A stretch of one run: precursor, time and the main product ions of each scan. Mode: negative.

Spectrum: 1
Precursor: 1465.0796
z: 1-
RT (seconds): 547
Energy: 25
m/z	rel. int.
257.2277	148
281.2495	554
301.2182	999
303.2327	103
455.7329	57
478.2939	107
687.5495	252
762.5096	711
1060.1577	62

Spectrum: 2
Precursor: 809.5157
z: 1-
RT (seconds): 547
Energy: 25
m/z	rel. int.
106.8809	21
168.0426	28
203.1797	32
241.0104	35
255.2330	71
257.2277	204
258.2311	132
301.2183	999
302.2218	667
446.3071	35
447.3102	44
464.3167	157
465.3207	135
523.3091	23
581.1520	21
698.4817	21
748.5181	23
749.5338	652
809.5246	146

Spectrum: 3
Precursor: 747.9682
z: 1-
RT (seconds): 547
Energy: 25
m/z	rel. int.
78.9581	84
168.0428	293
687.5475	999
688.5510	345

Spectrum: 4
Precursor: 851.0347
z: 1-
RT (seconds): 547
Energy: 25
m/z	rel. int.
78.9583	34
168.0424	71
224.0698	74
229.1973	65
255.2338	899
256.2374	133
283.2441	424
283.2778	28
284.2480	107
327.2341	999
328.2373	254
480.3101	160
481.3157	34
790.5428	345
791.5453	326

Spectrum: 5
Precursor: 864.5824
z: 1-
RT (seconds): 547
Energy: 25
m/z	rel. int.
155.9183	520
163.0979	547
281.2502	594
315.2336	617
329.2517	999
384.0722	528
393.7405	537
683.7896	517
804.5477	882

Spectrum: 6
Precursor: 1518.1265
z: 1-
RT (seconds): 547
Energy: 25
m/z	rel. int.
112.9849	999
168.0432	39
301.9020	33
687.5472	486
688.5529	94

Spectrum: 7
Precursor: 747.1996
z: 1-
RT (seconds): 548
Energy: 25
m/z	rel. int.
78.9582	43
168.0429	180
687.5476	999

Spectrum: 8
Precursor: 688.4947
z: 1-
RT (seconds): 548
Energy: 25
m/z	rel. int.
78.9581	374
122.9846	48
168.0428	999
169.0465	116

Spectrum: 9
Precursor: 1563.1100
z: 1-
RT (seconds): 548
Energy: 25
m/z	rel. int.
76.4726	99
100.0621	98
136.4263	109
241.0123	309
243.4706	90
243.7398	98
277.2176	209
297.0458	126
301.9044	112
305.2497	221
305.4004	97
422.2474	108
615.8748	105
680.8375	104
822.4119	119
859.5378	869
860.5444	999

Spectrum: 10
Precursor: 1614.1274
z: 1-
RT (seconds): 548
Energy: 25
m/z	rel. int.
84.3876	174
87.1563	159
96.9701	174
115.3257	193
166.8536	172
239.2326	156
241.0123	407
301.2188	307
317.6467	202
327.2333	309
435.8854	177
485.9267	183
551.9443	189
748.5328	292
790.5398	318
853.5374	174
909.5535	281
910.5616	712
911.5630	999

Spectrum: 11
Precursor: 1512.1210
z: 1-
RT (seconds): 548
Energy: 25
m/z	rel. int.
78.9582	106
95.1981	49
101.1256	48
111.6830	49
148.7604	53
168.0426	160
193.9868	47
207.7656	51
210.5895	51
219.9345	50
301.2192	122
301.8782	71
301.9036	47
551.4548	54
566.1285	54
687.5482	999
688.5500	804
748.5411	75

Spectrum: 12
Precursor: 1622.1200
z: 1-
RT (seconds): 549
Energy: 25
m/z	rel. int.
79.4235	55
107.2445	63
112.9848	999
127.7721	60
134.9146	65
193.5260	58
201.6357	55
213.5310	226
222.3597	62
345.0271	64
687.5452	218
688.5472	144
959.3624	70
1415.2118	82
1566.2449	68

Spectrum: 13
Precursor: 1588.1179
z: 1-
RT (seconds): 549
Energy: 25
m/z	rel. int.
78.9583	61
112.9851	23
152.9958	41
223.0022	27
241.0124	169
281.2496	177
297.0371	23
305.2499	200
417.2417	79
579.2985	63
597.3033	31
885.5529	999
886.5533	30

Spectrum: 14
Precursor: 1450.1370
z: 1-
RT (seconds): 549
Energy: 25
m/z	rel. int.
78.9582	33
168.0429	68
687.5474	999
688.5569	26
747.5698	20

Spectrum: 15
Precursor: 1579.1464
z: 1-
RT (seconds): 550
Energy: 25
m/z	rel. int.
78.9583	40
168.0430	75
281.2492	70
327.2346	47
687.5475	999
688.5532	28
816.5580	76

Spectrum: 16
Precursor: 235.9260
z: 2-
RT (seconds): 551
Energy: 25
m/z	rel. int.
87.9243	233
97.4494	130
103.9196	999
104.9274	129
123.9455	171
146.9384	302
163.6177	109
190.9289	322
301.9520	257

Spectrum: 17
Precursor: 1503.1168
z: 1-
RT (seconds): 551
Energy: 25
m/z	rel. int.
78.9579	62
84.4051	49
96.9594	56
163.7753	47
168.0434	160
172.6311	50
277.2165	51
387.3096	51
467.6555	51
607.2859	59
687.5482	999
688.5482	118
806.8055	52
1284.5233	70

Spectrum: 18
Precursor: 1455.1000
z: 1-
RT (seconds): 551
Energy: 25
m/z	rel. int.
78.9582	77
168.0431	131
227.2018	85
228.2056	28
255.2334	85
256.2367	42
687.5477	628
688.5511	999
689.5541	559
690.5215	69
691.5170	55
692.5195	36

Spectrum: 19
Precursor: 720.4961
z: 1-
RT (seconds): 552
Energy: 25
m/z	rel. int.
140.0117	20
196.0377	29
213.1864	31
227.2018	154
255.2341	27
259.2436	58
275.2021	42
303.2339	999
329.2496	380
390.2426	22
408.2531	42
416.2589	50
434.2696	146
660.4958	70
720.5001	195

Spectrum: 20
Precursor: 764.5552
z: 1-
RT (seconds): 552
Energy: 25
m/z	rel. int.
78.9579	137
140.0114	240
168.0424	95
196.0383	127
239.2022	145
240.2051	119
253.2170	203
254.2211	136
255.2333	137
257.2292	158
258.2310	217
259.2374	97
279.2350	99
280.2372	165
281.2498	592
282.2526	560
283.2556	231
301.2184	813
301.9479	251
302.2213	999
303.2291	794
304.2377	271
305.2428	161
329.2480	190
330.2542	164
331.2569	124
345.2460	578
418.2742	108
436.2860	398
438.3007	279
458.2500	81
478.2961	103
479.2974	148
687.5466	366
704.5175	223

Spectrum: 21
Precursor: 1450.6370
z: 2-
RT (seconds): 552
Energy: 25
m/z	rel. int.
78.9582	21
168.0428	35
687.5474	999
688.5514	367
747.5692	55
748.5718	28

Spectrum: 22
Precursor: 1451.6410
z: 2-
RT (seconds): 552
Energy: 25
m/z	rel. int.
78.9582	33
168.0429	68
687.5475	875
688.5508	999
689.5546	261
747.5686	40
748.5729	52
749.5754	21

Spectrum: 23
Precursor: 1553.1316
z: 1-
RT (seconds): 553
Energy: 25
m/z	rel. int.
78.9582	41
168.0430	86
255.2336	50
301.9018	29
327.2343	66
687.5477	999
790.5441	72
955.6237	22

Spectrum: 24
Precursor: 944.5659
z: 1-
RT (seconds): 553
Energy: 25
m/z	rel. int.
101.4167	71
112.9849	999
122.2776	64
301.8995	118
420.6372	82
678.6586	81

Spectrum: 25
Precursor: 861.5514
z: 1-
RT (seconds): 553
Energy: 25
m/z	rel. int.
78.9582	40
85.0286	44
87.0078	44
89.0236	549
90.0269	41
95.0129	28
97.0287	34
101.0236	434
102.0271	44
113.0237	272
114.0267	30
119.0343	212
131.0344	48
143.0345	132
149.0452	38
152.9955	122
158.9775	44
161.0453	165
179.0560	250
180.0587	37
221.0678	33
223.0014	60
241.0125	255
255.2330	48
280.2658	28
281.2492	522
297.0389	44
301.9469	22
417.2426	164
536.5079	59
537.5103	181
579.2964	129
597.3035	27
681.5550	97
699.5652	134
861.5588	999

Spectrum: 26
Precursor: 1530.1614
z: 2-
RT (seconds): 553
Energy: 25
m/z	rel. int.
78.9585	38
88.7185	28
167.2678	28
168.0435	36
185.9454	30
206.5564	35
301.9476	58
687.5461	999
687.6742	67
688.5514	559
748.5757	50
767.5436	36
793.8983	35
860.6165	106
2417.1309	35
2517.7737	38
2689.3494	39

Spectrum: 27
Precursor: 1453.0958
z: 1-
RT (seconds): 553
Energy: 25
m/z	rel. int.
78.9581	35
168.0428	84
227.2020	54
255.2337	54
687.5474	999
688.5527	87
689.5540	56
690.5108	65

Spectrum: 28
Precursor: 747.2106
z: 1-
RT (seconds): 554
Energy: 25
m/z	rel. int.
78.9582	51
168.0429	195
283.2651	20
687.5475	999

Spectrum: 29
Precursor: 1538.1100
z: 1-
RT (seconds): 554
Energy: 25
m/z	rel. int.
78.9582	260
82.3335	21
92.7251	29
96.9686	46
98.0183	22
101.2489	20
139.3559	25
152.9955	370
229.5856	23
237.7267	23
241.0121	98
255.2331	112
281.2507	126
283.2657	658
284.2688	186
301.2177	22
327.2345	107
328.2369	41
391.2255	64
419.2584	454
420.2632	127
437.2680	181
438.2738	42
463.2271	41
464.2222	30
553.2776	31
687.5493	169
688.5536	126
747.4992	336
748.5050	327
834.5308	182
835.5377	999
836.5338	32

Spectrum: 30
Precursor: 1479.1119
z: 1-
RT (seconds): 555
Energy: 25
m/z	rel. int.
78.9582	34
168.0424	83
227.2028	72
281.2501	86
301.9026	28
687.5472	999
716.5347	51
773.5358	26

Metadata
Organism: Homo sapiens
Instrument: ABI Sciex 6600 TripleTOF
Study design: Untargeted metabolomics of wild-type and circLARP2-deficient (CRISPR knockout) PLC hepatocellular carcinoma cells. The study asks how loss of this circular RNA changes cellular metabolism and lipid content.
Genotype: wild type
Strain: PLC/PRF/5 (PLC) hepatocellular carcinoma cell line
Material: Cultured cells
Run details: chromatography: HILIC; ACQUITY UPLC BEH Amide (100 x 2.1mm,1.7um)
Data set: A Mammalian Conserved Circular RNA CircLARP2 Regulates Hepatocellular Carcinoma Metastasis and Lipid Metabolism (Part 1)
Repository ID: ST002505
